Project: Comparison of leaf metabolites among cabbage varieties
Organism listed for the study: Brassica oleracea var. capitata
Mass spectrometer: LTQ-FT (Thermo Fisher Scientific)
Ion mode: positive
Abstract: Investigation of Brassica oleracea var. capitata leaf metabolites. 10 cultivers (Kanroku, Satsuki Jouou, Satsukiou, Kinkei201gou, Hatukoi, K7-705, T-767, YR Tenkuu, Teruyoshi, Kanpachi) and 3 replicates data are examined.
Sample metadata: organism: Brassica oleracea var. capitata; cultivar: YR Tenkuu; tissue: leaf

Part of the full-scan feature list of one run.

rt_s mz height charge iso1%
2926 378.018 1.5e4 - -
2926 739.552 1.1e4 - -
2928 327.271 2.7e4 - -
2932 1101.634 1.2e4 1 75
2934 309.997 2.8e4 - -
2935 1118.794 8.8e3 - -
2937 308.000 3.7e4 - -
2937 235.165 2.9e4 - -
2937 266.232 2.4e4 - -
2939 641.271 1.5e4 - -
2939 1102.767 8.9e3 - -
2941 378.018 1.2e4 - -
2941 1124.799 1.0e4 - -
2943 716.553 1.4e4 - -
2943 609.239 1.3e4 - -
2943 778.229 1.1e4 - -
2943 1118.761 8.4e3 - -
2944 382.029 2.8e4 - -
2944 266.232 2.1e4 - -
2944 1273.736 9.1e3 - -
2946 810.843 5.4e3 - -
2948 1101.766 1.1e4 - -
2948 981.473 6.4e3 - -
2950 1127.692 9.6e3 - -
2950 742.354 6.4e3 - -
2952 693.449 1.6e4 - -
2953 551.853 1.3e4 - -
2953 680.480 1.2e4 - -
2953 664.456 9.2e3 - -
2957 382.029 2.9e4 - -
2959 960.660 1.4e4 - -
2959 1125.756 8.6e3 - -
2961 308.000 3.5e4 - -
2961 235.165 3.2e4 - -
2961 309.997 2.2e4 - -
2961 727.395 9.2e3 - -
2962 327.271 2.2e4 - -
2964 818.413 2.0e4 - -
2964 897.628 2.0e4 - -
2964 1139.571 1.8e4 - -
2964 376.051 7.3e3 - -
2964 726.727 5.4e3 - -
2964 235.161 4.8e3 - -
2966 380.040 1.9e4 - -
2966 960.662 1.5e4 1 60
2966 688.522 1.5e4 - -
2966 727.348 1.2e4 - -
2966 703.213 1.0e4 - -
2967 309.998 2.5e4 - -
2967 223.547 9.5e3 - -
2969 376.022 1.8e4 - -
2971 430.371 1.7e4 - -
2971 1015.498 1.4e4 - -
2971 1140.731 6.6e3 - -
2974 780.533 1.1e4 - -
2974 382.038 1.1e4 - -
2974 628.179 8.7e3 - -
2976 644.494 1.7e4 - -
2976 1220.783 1.1e4 - -
2978 1271.727 1.9e4 - -
2978 1038.483 1.2e4 - -
2978 1124.794 8.1e3 - -
2979 776.233 1.8e4 - -
2979 377.047 1.4e4 - -
2979 611.264 6.4e3 - -
2981 235.165 3.2e4 - -
2981 309.997 2.7e4 - -
2981 1139.729 9.5e3 - -
2981 608.268 9.0e3 - -
2983 556.173 1.4e4 - -
2983 782.570 1.4e4 - -
2984 1272.731 1.7e4 - -
2984 585.470 7.4e3 - -
2984 1123.508 7.0e3 - -
2988 541.282 2.2e4 - -
2988 1121.731 1.2e4 - -
2988 1127.693 1.1e4 - -
2988 810.956 7.6e3 - -
2988 223.544 6.8e3 - -
2990 381.035 3.8e4 - -
2990 1183.665 2.5e4 - -
2990 585.439 1.1e4 - -
2991 630.191 1.4e4 - -
2991 249.206 1.2e4 - -
2991 497.111 9.7e3 - -
2993 748.508 2.9e4 - -
2993 336.326 1.9e4 - -
2993 380.041 1.7e4 - -
2993 764.567 9.1e3 - -
2993 738.477 6.1e3 - -
2995 764.492 3.6e4 1 59
2995 764.515 3.1e4 1 66
2995 266.232 1.7e4 - -
2995 585.428 1.4e4 - -
2995 612.289 1.1e4 - -
2995 1140.702 8.0e3 - -
2997 235.165 3.0e4 - -
2997 1104.706 1.2e4 - -
2999 1184.166 3.1e4 2 72
2999 1102.617 8.4e3 - -
3001 1355.779 3.7e4 1 84
3001 556.442 2.5e4 - -
3001 864.584 2.3e4 - -
3001 1139.696 1.4e4 - -
3001 747.469 9.7e3 - -
3002 1218.776 2.9e4 1 73
3002 376.022 1.9e4 - -
3002 785.461 1.6e4 - -
3002 726.300 1.4e4 - -
3002 1123.794 1.2e4 - -
3002 1060.682 1.2e4 - -
3002 626.478 1.2e4 - -
3004 898.630 1.1e4 - -
3006 1100.714 3.2e4 - -
3006 1120.662 7.4e3 - -
3008 769.448 1.1e4 - -
3010 309.997 3.2e4 - -
3010 223.546 1.1e4 - -
3010 610.306 1.1e4 1 63
3010 380.047 8.3e3 - -
3011 537.149 1.2e4 - -
3011 311.995 1.1e4 - -
3011 378.048 9.2e3 - -
3011 540.928 7.5e3 - -
3011 381.026 6.9e3 - -
3013 1101.765 1.1e4 - -
3015 512.416 2.8e4 - -
3015 235.165 2.4e4 - -
3015 631.397 1.3e4 - -
3015 851.252 9.8e3 - -
3015 249.206 7.7e3 - -
3019 810.455 6.8e3 - -
3021 463.131 1.7e4 - -
3021 924.271 7.4e3 - -
3021 811.904 6.1e3 - -
3022 732.500 3.2e4 - -
3022 376.022 2.3e4 - -
3022 378.018 2.0e4 - -
3022 1118.651 1.7e4 - -
3022 811.402 1.7e4 - -
3022 1124.537 1.6e4 - -
3022 1118.765 1.2e4 - -
3022 235.187 5.7e3 - -
3024 468.389 3.1e4 - -
3024 1101.633 1.3e4 1 72
3024 1125.762 9.3e3 - -
3024 628.208 8.0e3 - -
3026 609.269 3.1e4 - -
3026 727.395 9.9e3 - -
3026 1140.588 8.3e3 - -
3028 810.437 1.3e4 2 68
3028 732.487 1.3e4 - -
3030 1065.638 3.6e4 - -
3030 1043.655 1.7e4 - -
3030 734.554 1.3e4 - -
3030 1104.709 1.1e4 - -
3030 309.990 4.8e3 - -
3032 1495.755 1.8e4 - -
3032 1101.614 1.6e4 - -
3032 235.165 1.5e4 - -
3032 223.548 1.5e4 - -
3032 754.530 1.1e4 - -
3033 1177.197 2.4e4 - -
3033 726.344 2.2e4 - -
3033 1133.743 1.6e4 - -
3033 735.571 1.5e4 - -
3033 1038.483 9.2e3 - -
3033 628.173 7.3e3 - -
3035 754.545 2.9e4 1 48
3035 1125.612 2.0e4 - -
3035 378.018 1.3e4 - -
3037 733.597 1.8e4 - -
3037 1121.734 1.3e4 - -
3037 470.357 1.2e4 - -
3039 780.554 2.8e4 - -
3039 424.363 1.5e4 - -
3039 1140.577 9.5e3 - -
3041 570.509 1.5e4 - -
3041 1119.652 1.4e4 - -
3041 851.253 1.3e4 - -
3041 537.148 8.0e3 - -
3041 924.271 7.9e3 - -
3042 1176.195 2.5e4 - -
3042 1119.950 5.7e3 - -
3044 1103.745 7.9e3 - -
3046 638.499 2.0e4 - -
3046 1107.677 1.2e4 - -
3048 235.165 2.3e4 - -
3048 612.290 1.1e4 - -
3048 378.049 1.1e4 - -
3048 631.396 9.8e3 - -
3048 1101.770 9.0e3 - -
3048 726.662 5.6e3 - -
3050 376.022 2.2e4 1 21
3050 380.337 1.3e4 - -
3051 622.504 1.8e4 - -
3051 555.175 1.4e4 - -
3051 758.570 1.1e4 - -
3055 309.997 3.4e4 - -
3055 380.027 2.9e4 - -
3055 781.558 1.5e4 - -
3055 777.234 1.4e4 - -
3055 1139.726 1.1e4 1 75
3055 327.271 9.9e3 - -
3055 810.939 9.8e3 - -
3055 1141.584 7.9e3 - -
3057 930.616 1.6e4 - -
3057 1101.634 1.2e4 - -
3057 667.608 1.0e4 - -
3057 493.100 5.1e3 - -
3059 609.270 3.0e4 - -
3060 818.412 1.5e4 - -
3060 1286.170 1.4e4 - -
3060 1043.653 1.3e4 - -
3060 215.848 1.2e4 - -
3060 704.209 1.2e4 - -
3060 631.398 8.6e3 - -
3062 769.550 1.8e4 - -
3062 614.483 1.6e4 - -
3062 810.456 9.0e3 - -
3062 1139.617 8.1e3 - -
3064 1121.641 2.0e4 - -
3064 1118.652 1.8e4 - -
3064 768.525 1.7e4 1 59
3064 1107.705 1.1e4 - -
3066 773.518 2.7e4 1 62
3066 768.547 2.3e4 - -
3066 1359.811 1.9e4 - -
3067 382.029 3.8e4 - -
3067 589.483 3.3e4 1 50
3067 235.185 1.3e4 - -
3067 810.940 1.3e4 - -
3069 470.357 1.7e4 - -
3069 497.111 8.3e3 - -
3071 630.191 1.9e4 - -
3071 1360.813 1.9e4 - -
3071 336.326 1.9e4 - -
3071 751.536 1.6e4 - -
3071 1287.175 1.1e4 - -
3071 1123.432 7.6e3 - -
3073 658.510 1.6e4 - -
3073 1201.766 1.0e4 - -
3075 1495.758 1.7e4 - -
3075 236.179 1.6e4 - -
3075 1102.639 8.8e3 - -
3077 946.647 1.7e4 - -
3077 609.269 1.7e4 - -
3077 1060.681 1.3e4 - -
3077 537.150 1.2e4 - -
3077 1139.734 9.6e3 - -
3077 1361.823 8.9e3 - -
3078 336.326 2.8e4 - -
3078 726.344 2.0e4 - -
3078 379.047 9.9e3 - -
3080 1101.561 5.9e3 - -
3082 924.272 1.0e4 - -
3084 1126.625 6.9e3 - -
3084 611.264 5.7e3 - -
3086 1121.734 1.1e4 - -
3087 1066.642 2.1e4 - -
3087 770.518 1.3e4 - -
3087 223.547 1.2e4 - -
3087 852.249 1.1e4 - -
3089 1341.840 2.8e4 1 61
3089 1132.740 1.8e4 - -
3089 223.549 9.9e3 - -
3089 235.140 4.2e3 - -
3091 1014.499 3.9e4 - -
3091 1464.122 3.0e4 1 100
3091 1372.382 1.8e4 - -
3091 1141.700 5.7e3 - -
3093 754.545 2.9e4 1 52
3093 1176.195 2.3e4 - -
3093 378.018 1.8e4 - -
3093 614.483 1.5e4 - -
3093 732.485 1.3e4 1 59
3095 1340.838 3.7e4 - -
3096 1044.850 6.9e3 - -
3096 1147.330 6.5e3 - -
3098 777.233 1.1e4 - -
3098 1085.694 9.7e3 - -
3098 940.482 6.1e3 - -
3100 556.173 1.1e4 - -
3100 810.455 9.1e3 - -
3102 309.997 3.5e4 - -
3102 382.029 3.2e4 - -
3102 570.457 1.9e4 - -
3102 391.283 1.0e4 - -
3104 376.021 2.7e4 - -
3104 1295.368 1.2e4 - -
3104 1043.656 9.1e3 - -
3104 628.173 6.2e3 - -
3106 644.592 2.4e4 - -
3106 625.276 2.1e4 - -
3106 1119.655 1.7e4 - -
3106 1124.797 1.2e4 - -
3106 657.266 1.1e4 - -
3106 1126.620 9.5e3 - -
3106 728.326 7.5e3 - -
3107 1286.170 2.1e4 - -
3107 1107.676 1.9e4 - -
3107 223.551 1.6e4 - -
3107 1104.709 1.2e4 - -
3107 999.288 8.9e3 - -
3107 811.441 8.6e3 - -
3107 1141.586 6.9e3 - -
3109 609.302 3.0e4 - -
3109 1016.499 2.6e4 - -
3109 609.238 1.9e4 - -
3109 612.290 1.2e4 - -
3109 704.210 1.1e4 - -
3111 1101.634 1.1e4 - -
3111 1294.369 1.0e4 - -
3113 609.269 3.8e4 - -
3113 828.657 2.1e4 - -
3113 1287.174 1.7e4 - -
3113 998.290 1.5e4 - -
3113 1121.732 1.3e4 - -
3113 630.191 1.1e4 - -
3114 309.997 3.6e4 - -
3114 1495.752 1.8e4 - -
3114 379.029 1.4e4 - -
3114 359.750 1.4e4 - -
3114 1083.659 9.0e3 - -
3114 1140.700 9.0e3 - -
3114 307.993 6.6e3 - -
3114 810.342 6.4e3 - -
3116 1015.500 3.0e4 - -
3116 541.282 1.3e4 - -
3118 643.588 3.5e4 - -
3118 818.414 1.6e4 - -
3118 1253.535 1.5e4 1 77
3118 810.437 1.5e4 2 67
3120 999.559 3.4e4 1 69
3120 392.287 3.4e4 - -
3120 796.594 2.8e4 - -
3120 526.431 1.8e4 - -
3120 925.273 9.6e3 - -
3121 1017.497 1.3e4 - -
3121 1139.695 9.9e3 - -
3121 866.461 8.0e3 - -
3121 810.842 6.7e3 - -
3123 391.273 1.5e4 - -
3123 1296.367 1.5e4 - -
3123 269.813 1.4e4 - -
3123 610.306 1.2e4 - -
3126 1122.646 1.5e4 - -
3126 1280.217 1.2e4 2 87
3126 1139.732 1.0e4 - -
3128 1139.574 1.8e4 - -
3128 482.405 1.7e4 - -
3128 1029.516 1.1e4 - -
3128 391.274 9.2e3 - -
3128 1102.615 8.3e3 - -
3130 641.271 1.9e4 - -
3130 376.052 9.4e3 - -
3130 223.551 7.7e3 - -
3130 235.169 5.8e3 - -
3131 1368.384 1.8e4 - -
3131 377.047 1.5e4 - -
3131 555.175 1.3e4 - -
3131 311.995 1.3e4 - -
3131 977.561 1.2e4 - -
3133 962.590 2.8e4 1 52
3133 1037.428 1.3e4 - -
3133 957.572 1.1e4 - -
3133 237.187 8.6e3 - -
3133 811.880 6.1e3 - -
3135 797.598 1.2e4 - -
3135 851.253 1.2e4 - -
3135 1309.382 7.6e3 - -
3137 667.607 1.6e4 - -
3137 379.030 1.2e4 - -
3138 359.755 1.3e4 - -
3138 617.513 1.1e4 - -
3138 438.379 9.1e3 - -
3140 657.266 1.0e4 - -
3142 1036.429 1.4e4 - -
3142 1107.700 1.3e4 - -
3142 924.273 1.3e4 - -
3142 1295.372 1.1e4 - -
3142 666.573 7.8e3 - -
3143 1060.684 1.2e4 - -
3145 776.233 2.3e4 1 60
3145 570.457 1.5e4 - -
3147 1029.516 1.3e4 - -
3149 541.281 1.3e4 - -
3149 1450.949 1.3e4 - -
3149 1383.400 1.2e4 1 122
3149 1125.543 9.1e3 - -
3150 1035.429 2.0e4 - -
3150 998.290 1.2e4 - -
3150 788.625 1.1e4 - -
3150 380.025 1.0e4 - -
3150 1140.736 8.1e3 - -
3152 864.655 2.7e4 - -
3152 1140.584 1.4e4 - -
3152 1390.311 1.1e4 - -
3152 1294.367 1.1e4 - -
3152 612.290 1.0e4 - -
